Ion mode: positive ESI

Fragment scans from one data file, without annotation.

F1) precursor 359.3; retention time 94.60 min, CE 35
211.1 | 5
229.9 | 4
232.2 | 4
241.1 | 3
249.9 | 4
270.9 | 4
274.9 | 4
285.1 | 6
287.0 | 4
288.0 | 11
289.0 | 10
290.2 | 4
299.0 | 100
301.0 | 4
303.2 | 8
314.9 | 20
316.3 | 4
317.0 | 6
331.5 | 4
335.9 | 6
341.2 | 32
342.2 | 4
353.5 | 6

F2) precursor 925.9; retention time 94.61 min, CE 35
345.3 | 16
460.5 | 38
467.1 | 14
468.4 | 15
523.6 | 21
556.5 | 30
557.5 | 12
575.1 | 25
586.1 | 27
657.1 | 38
688.3 | 55
689.3 | 15
695.0 | 41
697.3 | 44
709.6 | 44
720.2 | 22
734.1 | 21
743.1 | 33
752.0 | 50
753.2 | 16
755.3 | 27
796.3 | 27
799.2 | 15
802.9 | 23
839.6 | 18
844.6 | 40
850.6 | 42
856.7 | 27
859.7 | 100
865.3 | 37
881.2 | 14
884.1 | 17
906.6 | 35
907.8 | 42
908.9 | 37
910.3 | 87

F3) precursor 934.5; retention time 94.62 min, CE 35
355.1 | 29
460.2 | 30
460.9 | 31
468.5 | 51
632.5 | 22
656.6 | 24
696.4 | 35
723.9 | 97
745.5 | 43
750.1 | 25
754.8 | 31
764.3 | 27
770.1 | 47
772.5 | 69
780.3 | 23
785.8 | 29
810.6 | 26
843.1 | 24
846.3 | 22
848.0 | 100
848.9 | 19
860.5 | 40
861.5 | 54
862.4 | 24
863.6 | 26
864.7 | 20
871.4 | 68
872.1 | 35
872.8 | 39
890.8 | 63
891.8 | 61
916.4 | 32
918.0 | 79
918.6 | 63
919.7 | 30
922.1 | 30

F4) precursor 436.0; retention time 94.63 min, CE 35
175.0 | 15
189.4 | 15
218.9 | 18
224.2 | 27
241.7 | 28
264.8 | 22
268.6 | 18
288.1 | 95
289.8 | 16
304.1 | 73
315.3 | 16
318.6 | 17
321.0 | 15
322.3 | 25
324.0 | 26
330.0 | 17
331.8 | 30
345.8 | 31
348.2 | 17
351.8 | 23
361.3 | 20
364.2 | 22
371.3 | 19
375.2 | 22
376.2 | 45
377.3 | 45
390.2 | 17
391.3 | 25
392.2 | 17
397.4 | 18
407.8 | 67
417.3 | 78
418.4 | 100
421.0 | 16
426.7 | 50
427.5 | 15

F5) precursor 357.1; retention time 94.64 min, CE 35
188.4 | 6
199.1 | 5
212.1 | 8
223.1 | 5
227.0 | 7
229.0 | 5
230.1 | 7
237.1 | 6
240.4 | 5
242.4 | 8
245.0 | 6
266.8 | 9
267.8 | 9
269.0 | 37
270.5 | 7
271.2 | 7
285.0 | 17
286.0 | 20
286.9 | 100
290.9 | 5
296.4 | 18
297.2 | 13
298.3 | 11
300.3 | 5
301.0 | 7
311.8 | 5
314.5 | 5
315.2 | 5
316.0 | 8
316.8 | 5
328.9 | 9
333.8 | 8
338.4 | 33
339.3 | 38
340.4 | 17
348.5 | 9

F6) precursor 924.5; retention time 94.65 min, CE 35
284.2 | 19
345.5 | 62
355.4 | 17
450.1 | 23
460.3 | 42
485.0 | 17
575.5 | 83
586.7 | 25
688.7 | 100
694.5 | 17
708.5 | 74
709.2 | 25
711.2 | 32
716.0 | 21
742.2 | 18
762.6 | 40
763.4 | 34
765.6 | 32
767.5 | 23
768.6 | 27
779.5 | 18
785.0 | 26
789.5 | 18
791.8 | 28
809.9 | 40
810.6 | 18
835.2 | 33
836.6 | 31
838.1 | 35
846.7 | 26
852.6 | 32
853.3 | 38
861.3 | 86
907.2 | 58
908.3 | 34
910.0 | 68

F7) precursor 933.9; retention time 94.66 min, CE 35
353.1 | 28
422.3 | 27
441.2 | 31
540.2 | 25
556.6 | 21
592.5 | 33
686.7 | 20
688.4 | 100
721.8 | 24
725.9 | 37
743.5 | 21
752.3 | 38
767.0 | 26
770.2 | 29
772.1 | 34
791.2 | 36
799.0 | 60
810.3 | 52
811.3 | 23
814.7 | 50
817.0 | 73
824.2 | 27
847.4 | 24
851.1 | 39
853.1 | 30
860.3 | 33
865.1 | 36
866.4 | 34
870.2 | 44
871.9 | 32
874.5 | 48
890.5 | 35
891.6 | 44
915.6 | 67
917.8 | 42
922.1 | 41

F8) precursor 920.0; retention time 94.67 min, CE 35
315.3 | 11
343.2 | 10
345.5 | 22
353.1 | 18
442.6 | 17
461.5 | 28
466.9 | 19
492.7 | 10
499.0 | 36
512.1 | 13
537.0 | 11
556.7 | 11
610.2 | 43
626.6 | 15
643.4 | 17
656.4 | 27
688.4 | 100
695.0 | 25
771.1 | 36
793.0 | 14
793.7 | 25
797.2 | 14
808.6 | 19
828.1 | 46
830.6 | 62
851.3 | 87
860.3 | 45
865.6 | 11
875.1 | 26
890.8 | 55
893.9 | 28
901.4 | 23
902.7 | 38
904.4 | 12
905.1 | 20
906.8 | 13

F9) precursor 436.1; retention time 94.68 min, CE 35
191.0 | 14
198.9 | 13
219.0 | 15
223.9 | 24
224.8 | 13
250.8 | 15
262.0 | 31
272.1 | 19
279.1 | 13
288.1 | 55
290.0 | 19
300.1 | 16
304.2 | 69
306.5 | 12
316.1 | 13
321.3 | 17
322.2 | 25
323.2 | 18
345.6 | 13
347.3 | 13
353.0 | 14
362.3 | 48
364.5 | 20
368.7 | 28
372.2 | 12
375.6 | 25
378.2 | 29
389.0 | 14
393.3 | 19
406.9 | 27
408.0 | 64
412.5 | 19
417.4 | 100
418.4 | 83
419.3 | 16
426.2 | 16

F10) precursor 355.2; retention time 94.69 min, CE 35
118.9 | 5
219.1 | 6
267.1 | 29
269.0 | 9
285.0 | 100
310.9 | 6
331.9 | 4
337.1 | 4
339.1 | 6
354.8 | 3

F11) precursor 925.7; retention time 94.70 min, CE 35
322.3 | 19
353.5 | 33
405.2 | 21
450.6 | 30
466.9 | 41
467.9 | 29
489.7 | 25
521.6 | 19
566.6 | 54
570.5 | 40
575.5 | 65
577.6 | 19
695.0 | 96
695.7 | 94
699.5 | 20
752.0 | 21
763.3 | 44
785.7 | 42
793.3 | 31
800.6 | 79
803.4 | 31
805.2 | 100
814.5 | 24
834.3 | 46
842.1 | 32
846.6 | 34
848.2 | 31
859.3 | 41
860.1 | 56
867.5 | 51
903.4 | 20
908.6 | 69
911.7 | 44
912.6 | 32
914.7 | 85
920.5 | 23

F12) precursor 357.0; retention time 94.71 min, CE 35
119.1 | 7
119.9 | 8
179.2 | 8
212.0 | 11
219.1 | 14
219.9 | 10
230.0 | 6
236.9 | 6
244.3 | 12
267.1 | 9
268.1 | 6
269.1 | 31
269.7 | 5
271.0 | 6
279.0 | 6
282.3 | 15
284.9 | 31
286.2 | 43
287.0 | 100
292.7 | 8
294.5 | 10
296.1 | 45
297.0 | 35
298.1 | 6
302.2 | 7
312.1 | 15
313.1 | 8
315.1 | 15
333.0 | 16
335.5 | 6
338.2 | 65
339.1 | 48
340.6 | 6
347.7 | 17
355.2 | 5
357.0 | 7

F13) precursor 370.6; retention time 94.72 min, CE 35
119.1 | 5
212.1 | 12
214.1 | 5
223.9 | 8
230.1 | 7
235.1 | 5
243.0 | 8
250.0 | 7
254.1 | 4
259.8 | 5
266.2 | 7
280.1 | 5
282.0 | 5
283.1 | 7
295.3 | 8
296.3 | 14
297.3 | 10
298.4 | 9
299.1 | 8
299.9 | 7
302.1 | 5
308.5 | 11
310.1 | 53
311.2 | 4
314.1 | 7
325.4 | 12
326.2 | 14
327.4 | 20
328.2 | 22
329.2 | 10
341.8 | 4
345.9 | 5
347.1 | 13
352.0 | 100
353.2 | 34
355.1 | 4

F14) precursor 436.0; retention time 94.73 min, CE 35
173.0 | 12
242.1 | 10
262.1 | 17
262.8 | 12
276.8 | 18
279.2 | 19
288.1 | 48
293.5 | 11
304.1 | 40
305.6 | 17
316.3 | 10
317.5 | 23
320.3 | 10
322.0 | 12
324.0 | 11
331.9 | 15
346.0 | 20
356.3 | 18
368.4 | 24
370.1 | 41
374.7 | 17
376.3 | 32
379.7 | 21
390.2 | 23
395.4 | 15
396.6 | 11
397.5 | 10
407.6 | 77
408.2 | 13
417.2 | 100
418.4 | 43
420.7 | 33
422.3 | 22
424.0 | 23
426.9 | 47
429.5 | 12

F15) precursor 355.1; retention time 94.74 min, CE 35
218.9 | 5
267.1 | 27
269.0 | 6
285.0 | 100
336.3 | 5
337.3 | 7
339.1 | 6
355.0 | 4

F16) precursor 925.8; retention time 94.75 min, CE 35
286.2 | 15
345.2 | 74
422.2 | 35
449.5 | 30
474.3 | 20
510.7 | 20
519.6 | 31
571.5 | 27
603.2 | 16
645.5 | 21
672.1 | 22
676.1 | 40
683.4 | 14
684.9 | 41
688.5 | 32
690.7 | 16
696.1 | 53
770.9 | 27
772.5 | 30
783.8 | 72
798.2 | 14
801.9 | 29
803.6 | 24
813.1 | 35
833.7 | 15
834.7 | 20
839.5 | 100
843.5 | 25
855.8 | 17
859.0 | 23
859.8 | 84
861.1 | 28
862.9 | 28
863.5 | 73
907.4 | 30
913.2 | 82

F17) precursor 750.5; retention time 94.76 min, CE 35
240.3 | 8
353.0 | 22
354.2 | 14
355.1 | 5
388.4 | 7
404.5 | 8
422.3 | 11
440.4 | 9
450.4 | 11
457.3 | 7
467.3 | 27
468.2 | 22
475.4 | 43
485.3 | 28
508.4 | 10
565.5 | 25
588.8 | 8
596.5 | 6
622.0 | 21
656.7 | 10
661.6 | 34
665.6 | 52
677.9 | 6
685.0 | 6
686.7 | 7
691.4 | 5
706.3 | 8
731.2 | 18
732.8 | 26
734.0 | 42
734.6 | 29
735.4 | 7
738.6 | 100
739.4 | 9
740.8 | 5
741.8 | 6

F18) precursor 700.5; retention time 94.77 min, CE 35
345.3 | 14
353.1 | 6
446.1 | 6
446.7 | 6
447.6 | 9
448.7 | 7
455.8 | 15
460.4 | 17
461.5 | 8
485.4 | 6
540.5 | 7
575.3 | 100
576.6 | 24
577.5 | 7
583.5 | 15
609.3 | 8
620.3 | 9
626.8 | 11
629.3 | 28
630.1 | 29
631.0 | 6
635.5 | 13
636.2 | 13
637.1 | 14
638.5 | 11
639.7 | 10
681.7 | 12
682.5 | 10
683.4 | 6
684.5 | 14
685.3 | 9
686.4 | 22
687.2 | 14
688.6 | 42
689.5 | 7
691.3 | 10

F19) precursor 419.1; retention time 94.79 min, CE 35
126.8 | 5
148.9 | 18
231.1 | 6
263.2 | 5
265.1 | 10
274.1 | 7
274.8 | 32
283.1 | 31
291.4 | 7
292.4 | 5
293.2 | 14
298.0 | 13
299.4 | 16
304.9 | 6
326.2 | 5
330.0 | 9
343.4 | 6
344.7 | 5
345.3 | 19
347.1 | 12
355.0 | 4
357.1 | 5
358.2 | 4
359.3 | 11
361.2 | 6
374.3 | 7
375.4 | 5
376.4 | 5
377.3 | 7
378.0 | 12
395.5 | 11
400.0 | 20
401.1 | 100
402.2 | 10
403.0 | 5
410.5 | 6

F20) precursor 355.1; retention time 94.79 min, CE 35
219.1 | 5
267.0 | 27
269.0 | 9
285.0 | 100
336.5 | 6
337.3 | 6
339.3 | 5
354.9 | 4

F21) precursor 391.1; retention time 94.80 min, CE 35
149.0 | 25
251.0 | 12
255.1 | 12
258.9 | 9
260.2 | 11
263.9 | 10
273.0 | 21
282.0 | 9
283.2 | 11
286.3 | 10
303.1 | 13
314.6 | 14
316.3 | 17
317.2 | 14
318.5 | 12
319.1 | 16
326.1 | 8
327.1 | 9
328.3 | 8
330.0 | 10
332.4 | 15
333.3 | 9
334.7 | 9
345.9 | 11
347.1 | 31
348.7 | 9
349.9 | 13
363.0 | 8
367.6 | 9
368.4 | 12
372.7 | 100
373.4 | 71
374.1 | 12
382.0 | 27
383.6 | 27
390.7 | 12

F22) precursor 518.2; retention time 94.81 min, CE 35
454.0 | 41
458.3 | 6
462.1 | 13
472.2 | 3
475.8 | 5
499.9 | 100

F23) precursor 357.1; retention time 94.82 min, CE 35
171.9 | 5
186.0 | 8
188.9 | 6
190.9 | 5
198.8 | 7
211.1 | 4
212.1 | 7
230.2 | 5
234.3 | 5
239.1 | 6
244.9 | 4
265.1 | 4
267.0 | 13
269.1 | 46
270.0 | 7
270.9 | 12
283.0 | 9
284.4 | 5
285.1 | 24
286.3 | 28
287.0 | 100
292.9 | 5
296.1 | 19
297.0 | 13
298.1 | 7
301.2 | 5
313.1 | 14
315.2 | 16
329.0 | 4
333.8 | 6
338.2 | 18
339.3 | 24
340.5 | 17
341.3 | 6
347.5 | 6
356.8 | 20

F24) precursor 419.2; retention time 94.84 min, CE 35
121.0 | 3
126.9 | 15
149.0 | 19
191.0 | 3
230.9 | 7
265.1 | 8
274.0 | 8
274.8 | 43
283.1 | 41
285.9 | 3
290.9 | 4
293.0 | 25
298.0 | 7
299.1 | 9
300.7 | 4
316.0 | 3
316.9 | 4
331.3 | 4
332.5 | 3
342.6 | 4
343.3 | 8
345.2 | 10
346.3 | 4
347.2 | 7
348.4 | 6
359.2 | 4
363.2 | 8
373.9 | 6
375.1 | 4
395.1 | 3
395.8 | 11
400.5 | 19
401.1 | 100
402.2 | 13
409.9 | 6
419.1 | 7

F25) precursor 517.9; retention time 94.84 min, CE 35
311.9 | 4
336.1 | 4
354.1 | 4
402.0 | 3
428.2 | 3
453.5 | 17
454.1 | 39
456.5 | 4
457.2 | 11
458.2 | 24
462.1 | 33
472.0 | 11
474.9 | 4
476.0 | 12
499.3 | 56
500.1 | 100
502.1 | 5
503.2 | 4
509.1 | 3

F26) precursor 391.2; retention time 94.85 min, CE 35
148.8 | 28
167.0 | 15
171.3 | 17
175.1 | 9
196.8 | 10
205.9 | 21
209.0 | 13
259.0 | 12
263.2 | 14
273.1 | 18
277.0 | 17
278.6 | 12
279.3 | 14
303.2 | 31
304.1 | 12
306.9 | 29
315.0 | 33
316.1 | 17
317.0 | 17
318.4 | 25
319.1 | 18
320.4 | 21
325.3 | 16
328.2 | 21
330.0 | 18
333.1 | 23
334.1 | 11
337.1 | 14
347.1 | 9
347.8 | 13
348.8 | 39
367.7 | 33
373.1 | 100
374.4 | 24
381.8 | 21
388.1 | 13

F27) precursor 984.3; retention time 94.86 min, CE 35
347.5 | 18
397.3 | 42
426.2 | 11
439.1 | 17
554.6 | 15
559.5 | 15
575.6 | 26
598.4 | 15
607.5 | 58
610.5 | 29
642.7 | 95
688.4 | 20
772.9 | 29
788.5 | 23
790.8 | 32
796.3 | 65
801.4 | 22
820.2 | 16
829.3 | 23
835.9 | 51
852.6 | 34
856.5 | 50
859.9 | 49
862.0 | 41
868.8 | 92
869.9 | 23
871.9 | 47
890.9 | 36
900.8 | 55
902.6 | 28
916.2 | 52
922.9 | 44
940.3 | 33
966.8 | 11
968.1 | 100
971.8 | 30

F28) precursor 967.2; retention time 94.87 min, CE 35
327.2 | 19
337.4 | 10
345.3 | 24
424.1 | 21
427.3 | 10
606.4 | 15
640.8 | 9
655.4 | 11
695.1 | 9
707.8 | 20
724.2 | 11
755.6 | 10
766.6 | 7
779.3 | 7
786.1 | 17
802.9 | 7
821.3 | 11
851.4 | 14
852.6 | 7
875.1 | 8
884.1 | 31
890.6 | 19
891.9 | 22
898.1 | 14
899.9 | 18
900.6 | 29
904.3 | 8
907.3 | 9
922.8 | 13
948.4 | 10
949.5 | 100
950.1 | 43
951.8 | 18
953.8 | 15
955.9 | 13
957.7 | 18

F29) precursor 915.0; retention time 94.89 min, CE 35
345.4 | 21
353.2 | 22
422.1 | 8
450.1 | 11
460.4 | 39
468.3 | 16
485.3 | 20
575.5 | 61
669.5 | 11
688.4 | 100
689.5 | 15
695.0 | 80
696.0 | 18
727.4 | 11
751.6 | 42
753.5 | 61
784.6 | 10
785.4 | 30
791.3 | 34
797.7 | 20
803.6 | 58
807.0 | 15
827.6 | 11
828.7 | 9
829.6 | 11
833.2 | 14
839.6 | 18
841.5 | 33
842.9 | 27
851.3 | 10
852.0 | 34
852.7 | 32
870.9 | 22
897.3 | 15
902.7 | 17
903.5 | 12

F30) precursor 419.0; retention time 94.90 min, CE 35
126.7 | 18
148.9 | 17
167.0 | 7
260.5 | 7
274.3 | 18
275.0 | 18
276.4 | 7
283.0 | 15
291.9 | 7
292.8 | 10
293.5 | 6
298.0 | 23
299.3 | 13
300.2 | 6
307.3 | 6
327.1 | 7
330.1 | 8
342.2 | 8
345.2 | 31
346.2 | 10
348.8 | 7
354.2 | 8
360.2 | 13
361.4 | 12
362.8 | 12
374.1 | 18
376.3 | 11
379.0 | 6
389.9 | 6
395.6 | 17
400.4 | 44
401.2 | 100
402.5 | 8
410.2 | 12
411.3 | 7
418.8 | 13
